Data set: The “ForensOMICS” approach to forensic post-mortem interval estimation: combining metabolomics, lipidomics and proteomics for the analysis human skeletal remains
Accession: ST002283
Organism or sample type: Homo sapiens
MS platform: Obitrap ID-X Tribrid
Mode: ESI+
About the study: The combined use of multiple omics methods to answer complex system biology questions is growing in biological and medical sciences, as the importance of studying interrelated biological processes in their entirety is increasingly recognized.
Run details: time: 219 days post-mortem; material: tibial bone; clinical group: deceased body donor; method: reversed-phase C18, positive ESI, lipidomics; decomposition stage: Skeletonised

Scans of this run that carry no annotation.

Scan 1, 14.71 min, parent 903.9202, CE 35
dominant (> 50 %)	868.8758 850.8730 457.4641 420.3263
intermediate (15–50 %)	382.0337 529.3180 479.7043 159.9668 189.8455 156.9145 223.9795 180.8353 184.0460 135.1600 171.8181 93.8833 97.1007

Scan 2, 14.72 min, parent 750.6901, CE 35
dominant (> 50 %)	750.6912
minor (≤ 15 %)	709.3848 368.1809 161.1425 139.1223 107.9935 112.1206 119.9290 108.1270

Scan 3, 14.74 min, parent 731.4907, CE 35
dominant (> 50 %)	89.0599 133.0862
intermediate (15–50 %)	295.3658 560.9127 384.1998 710.3459 292.0696 522.7750 631.8076 283.2278 155.1760 689.9489 206.8538

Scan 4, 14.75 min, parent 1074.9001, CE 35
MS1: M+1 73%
dominant (> 50 %)	997.7800 644.7042 316.0984
intermediate (15–50 %)	172.0264 150.0053 134.1170 115.0362 121.9169 125.0383 121.1009

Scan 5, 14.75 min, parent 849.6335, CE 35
dominant (> 50 %)	634.0140 752.0361 295.7386 323.1151 303.9547 228.8861 89.0595 140.9907 122.0692 108.9757

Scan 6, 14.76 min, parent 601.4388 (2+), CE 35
dominant (> 50 %)	173.4567 133.0855 173.4662
intermediate (15–50 %)	134.0887 177.1115 327.0411 730.9038 416.2557 440.8455
minor (≤ 15 %)	238.0863 278.6228 210.3097 133.0904 258.4947 147.0724 173.3567 139.4431 115.5383 152.0558 140.2207 117.4032 112.5546

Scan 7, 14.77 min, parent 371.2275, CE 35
dominant (> 50 %)	129.0542 147.0647 268.2627 101.0592 111.0438
intermediate (15–50 %)	71.0853 73.0464

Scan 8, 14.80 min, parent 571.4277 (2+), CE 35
dominant (> 50 %)	173.4624 133.0855 573.3627
intermediate (15–50 %)	177.1114 371.2278 555.4327 372.2317 373.2327
minor (≤ 15 %)	560.2916 178.1151 134.0890 950.7105 307.1194 268.5905 616.0881 336.0532 115.0744 138.0919 140.0285 110.6058 110.5851

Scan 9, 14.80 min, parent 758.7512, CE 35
dominant (> 50 %)	758.7516
minor (≤ 15 %)	727.5642 230.1370 328.7377 284.0890 119.8392 97.8635 105.0582

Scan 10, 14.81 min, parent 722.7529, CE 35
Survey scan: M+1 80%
dominant (> 50 %)	722.7521
minor (≤ 15 %)	495.2658 663.4493 607.3930 439.2045 301.2132 579.3031 600.8273 611.7260 187.0113 98.0932

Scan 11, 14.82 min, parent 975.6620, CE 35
dominant (> 50 %)	365.9138 703.5229 537.8645 317.1424 436.2254 641.4744 284.7665 319.3425 176.0591 172.0859

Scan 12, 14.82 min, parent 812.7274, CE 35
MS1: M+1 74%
dominant (> 50 %)	812.7254
intermediate (15–50 %)	795.6990
minor (≤ 15 %)	529.4028 666.7930 177.9600 150.1279 177.1714 216.8307 136.9206

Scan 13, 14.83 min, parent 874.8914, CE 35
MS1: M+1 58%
dominant (> 50 %)	821.8466
intermediate (15–50 %)	95.0851 486.6824 258.2453 383.0595 109.1007 191.2032 129.0305

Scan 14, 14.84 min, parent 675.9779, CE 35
dominant (> 50 %)	133.0854 253.9789 89.0593 340.0782 586.6711 177.1121 208.1822 84.9420

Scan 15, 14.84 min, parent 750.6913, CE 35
dominant (> 50 %)	750.6886
minor (≤ 15 %)	709.3796 386.1686 596.5967 244.2078 241.9493 182.1997 186.8726 140.9028 201.9451 200.2099 119.9065 173.7984 125.9597 91.9362

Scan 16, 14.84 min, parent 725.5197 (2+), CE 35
dominant (> 50 %)	173.4578
intermediate (15–50 %)	133.0855 177.1116 173.4673
minor (≤ 15 %)	1214.8845 1380.4443 1236.5386 134.0888 400.1062 416.1829 731.8386 1135.3511 975.4324 184.6664 200.3764 283.7934 466.8221 374.2008 287.3846 696.8325 180.9128 282.9394

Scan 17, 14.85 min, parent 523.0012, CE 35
dominant (> 50 %)	89.0594
intermediate (15–50 %)	71.9226 163.8177 222.7930 205.1342 235.2368 404.3908 255.2457 80.9475 110.8516 452.4318 84.8758

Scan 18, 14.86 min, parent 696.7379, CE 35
dominant (> 50 %)	696.7365
minor (≤ 15 %)	558.2787 688.9088 293.9688 606.3847 171.8883

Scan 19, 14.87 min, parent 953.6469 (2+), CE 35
dominant (> 50 %)	173.4561 173.4657
intermediate (15–50 %)	1678.5217 1560.9062 900.7985 841.7017 383.6860 787.9958 780.4899 541.8239 404.7188 276.9125 376.7704
minor (≤ 15 %)	177.9965 180.8162

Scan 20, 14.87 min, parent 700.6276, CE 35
dominant (> 50 %)	89.0601 133.0864 105.0008
intermediate (15–50 %)	143.0164 413.3093 85.1013 683.5380 489.1493 552.4380 177.1125 686.7827 330.4045 555.5599 183.1004 108.9371 107.9774

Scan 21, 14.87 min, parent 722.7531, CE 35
dominant (> 50 %)	722.7580
minor (≤ 15 %)	663.4586 495.2676 401.4236 390.2430 124.8930 212.0339 242.2158 163.8003 95.0780

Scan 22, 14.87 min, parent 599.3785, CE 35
dominant (> 50 %)	89.0596 133.0855
intermediate (15–50 %)	330.9363 214.8174 251.9469 486.8922 82.0061 292.8063 144.1391 206.8585

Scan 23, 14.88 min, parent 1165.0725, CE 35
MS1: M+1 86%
dominant (> 50 %)	119.0851 109.1008 703.7695 842.3875 784.6240 361.1123 195.0071 135.1165 142.1891 128.9643 152.8117 129.9096 135.0337

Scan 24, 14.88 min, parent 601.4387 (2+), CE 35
dominant (> 50 %)	173.4598
intermediate (15–50 %)	133.0856
minor (≤ 15 %)	177.1114 416.2553 417.2602 899.9885 134.0888 474.6083 477.6863 167.9942 388.5462 169.1904 158.2557 115.3286 131.0310 141.0988 141.1290 124.2943 119.7735

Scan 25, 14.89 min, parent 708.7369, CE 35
dominant (> 50 %)	663.4576 495.2692 708.7416 439.2060 607.3950
intermediate (15–50 %)	551.3318 383.1435 327.0800
minor (≤ 15 %)	227.2015 177.1124 133.0862 581.5695 132.8785 195.8970 432.7299 283.8453 481.4413 317.7119 204.8436

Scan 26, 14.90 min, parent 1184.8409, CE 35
dominant (> 50 %)	615.4979 547.1125 234.7846 124.9831 169.1001 119.1208 124.8614 120.9531

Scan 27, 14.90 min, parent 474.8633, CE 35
dominant (> 50 %)	107.0488 149.0595 352.3093 379.9354 316.1111 175.1299 422.7896 319.3550 152.0063 367.8660 78.0819

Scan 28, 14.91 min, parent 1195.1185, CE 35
dominant (> 50 %)	135.1163 342.4260 520.3203 660.6321 273.7074 655.9918 277.8508 123.1164 412.8557 365.6978 281.3242 293.7983 259.8006 267.1903 121.1008 149.1322 161.1316 120.8780

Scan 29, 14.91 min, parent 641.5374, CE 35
dominant (> 50 %)	89.0593
intermediate (15–50 %)	476.6883 133.0854 335.1685 218.9483 216.8478 133.8329 153.0269 248.8980 295.7968 153.1193 298.7063

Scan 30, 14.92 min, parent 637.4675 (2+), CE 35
dominant (> 50 %)	173.4595
intermediate (15–50 %)	147.3603 299.0616 147.3705 133.0860 920.1375 893.4659 147.3510 147.3406
minor (≤ 15 %)	461.5636 319.0290 450.0715 1003.4963 562.9958 751.9825 483.8037 196.3015 279.9988 300.0612 177.1111 287.5528 147.3317

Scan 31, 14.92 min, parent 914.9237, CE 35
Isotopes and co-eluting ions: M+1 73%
dominant (> 50 %)	795.7219 881.8938 420.9348 338.3271 250.0697 282.8294 161.1007 116.9154

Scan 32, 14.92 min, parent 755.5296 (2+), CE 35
dominant (> 50 %)	173.4612
intermediate (15–50 %)	757.7375
minor (≤ 15 %)	752.3575 693.0529 133.0858 280.4537 137.8003 157.5961 166.1978 157.6842 134.4755 128.1734 128.8373

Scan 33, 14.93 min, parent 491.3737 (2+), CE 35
dominant (> 50 %)	173.4594
intermediate (15–50 %)	133.0855 147.3626 177.1115 147.3527 147.3333 147.3728 147.3824
minor (≤ 15 %)	615.2698 493.7401 702.3033 429.4101 147.3434 222.8620 283.1745 138.4380 199.7483 139.4873 140.6973 98.5609 141.4138 101.0227

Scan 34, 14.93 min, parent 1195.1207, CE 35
dominant (> 50 %)	997.2448 807.4547 677.6212 988.6282 121.1009 586.1462 165.0902 545.4464 181.8979 307.1460 276.1078 248.7920 149.1321 166.9653 241.9372

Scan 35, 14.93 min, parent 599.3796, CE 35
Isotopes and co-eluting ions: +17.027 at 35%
dominant (> 50 %)	89.0594 133.0854 188.8863
intermediate (15–50 %)	503.1944 134.9993 306.8883

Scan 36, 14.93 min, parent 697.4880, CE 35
dominant (> 50 %)	520.2714 544.6448 475.6687 330.7927 220.8875 202.0920 106.1066

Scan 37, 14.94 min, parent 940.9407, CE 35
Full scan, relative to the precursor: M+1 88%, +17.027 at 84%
dominant (> 50 %)	905.9044 95.0853 778.0028 859.8887 663.2678 326.1738 361.1531 216.2304 286.7397 202.2460 125.1452
intermediate (15–50 %)	97.1010

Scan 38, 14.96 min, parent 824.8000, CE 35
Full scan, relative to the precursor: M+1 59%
dominant (> 50 %)	824.7990
minor (≤ 15 %)	551.5027 466.2215 442.1722 428.4900 659.0764 499.1537 516.3937 507.9325 283.0267 263.1408 176.1997 180.9308 163.1653 125.1615

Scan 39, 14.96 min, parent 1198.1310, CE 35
dominant (> 50 %)	865.6464 1068.0399 799.1901 547.6259 212.0618 447.9966 241.9693 166.7984
intermediate (15–50 %)	119.9023 120.9201

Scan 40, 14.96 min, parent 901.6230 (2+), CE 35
dominant (> 50 %)	603.5338 173.4650 147.3624
intermediate (15–50 %)	173.4553 147.3523 147.3424 147.3728 736.8394 1009.1824 354.0862 1413.6685 537.8724 580.8016 691.6658 1138.7927 604.3611 197.7518 232.2698 236.5399 476.4616 198.7103 192.4496

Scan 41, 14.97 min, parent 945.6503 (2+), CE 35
dominant (> 50 %)	173.4656 173.4559
minor (≤ 15 %)	1038.6616 1090.8544 575.5884 661.1412 1135.6583 904.0500 521.8143 730.4813 282.4797 316.8720 292.4895 224.0670 185.5562 224.5253

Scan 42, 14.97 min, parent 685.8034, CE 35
dominant (> 50 %)	89.0595
intermediate (15–50 %)	133.0857 191.0429 326.2415 622.2927 290.8005 294.0038 125.1294 418.1513 187.8931 139.9078 104.9433

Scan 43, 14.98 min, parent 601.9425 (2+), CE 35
dominant (> 50 %)	173.4634
intermediate (15–50 %)	133.0855 173.4549 417.2601
minor (≤ 15 %)	1058.0389 397.0745 1194.3831 236.0611 1001.8964 895.2689 1042.0133 483.0354 339.7754 577.7728 758.5139 480.5841 342.5355 829.2205 216.3450 147.9494 129.3792 129.5170

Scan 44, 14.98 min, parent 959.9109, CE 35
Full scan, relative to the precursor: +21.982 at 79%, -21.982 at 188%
dominant (> 50 %)	959.9103
minor (≤ 15 %)	468.6915 518.2438 163.8446 334.8105 279.7297 143.8568 315.7489 152.0839 119.8825 116.1004 120.9780 105.0040

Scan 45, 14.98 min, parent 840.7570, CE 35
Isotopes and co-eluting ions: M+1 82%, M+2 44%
dominant (> 50 %)	840.7557
intermediate (15–50 %)	823.7312
minor (≤ 15 %)	557.4359 439.5124 227.2008 509.5021 322.6663 243.1819 320.0722 367.8437 315.8328 155.9436 110.0699 103.8989

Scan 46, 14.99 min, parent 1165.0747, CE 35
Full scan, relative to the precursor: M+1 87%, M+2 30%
dominant (> 50 %)	149.1320 121.1010 135.1166 123.1166 109.1009 147.1162 161.1319 175.1477
intermediate (15–50 %)	119.0853 261.2939 269.0430 112.0888

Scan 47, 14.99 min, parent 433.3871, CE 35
dominant (> 50 %)	89.0595 416.2555 133.0855 82.8741 176.9488 221.1556
intermediate (15–50 %)	118.9392 108.1142

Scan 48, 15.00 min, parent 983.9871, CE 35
dominant (> 50 %)	659.9650 857.8216 272.2333 317.2451 844.6490 338.1596 247.8140 162.0977 206.9158
intermediate (15–50 %)	118.8876

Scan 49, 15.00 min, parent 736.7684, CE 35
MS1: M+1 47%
dominant (> 50 %)	736.7684
minor (≤ 15 %)	616.9969 328.1984 638.1591 226.7873 636.7788 272.1247 164.8585 179.9349 432.0780 121.0213 211.2588 123.9148 89.9781
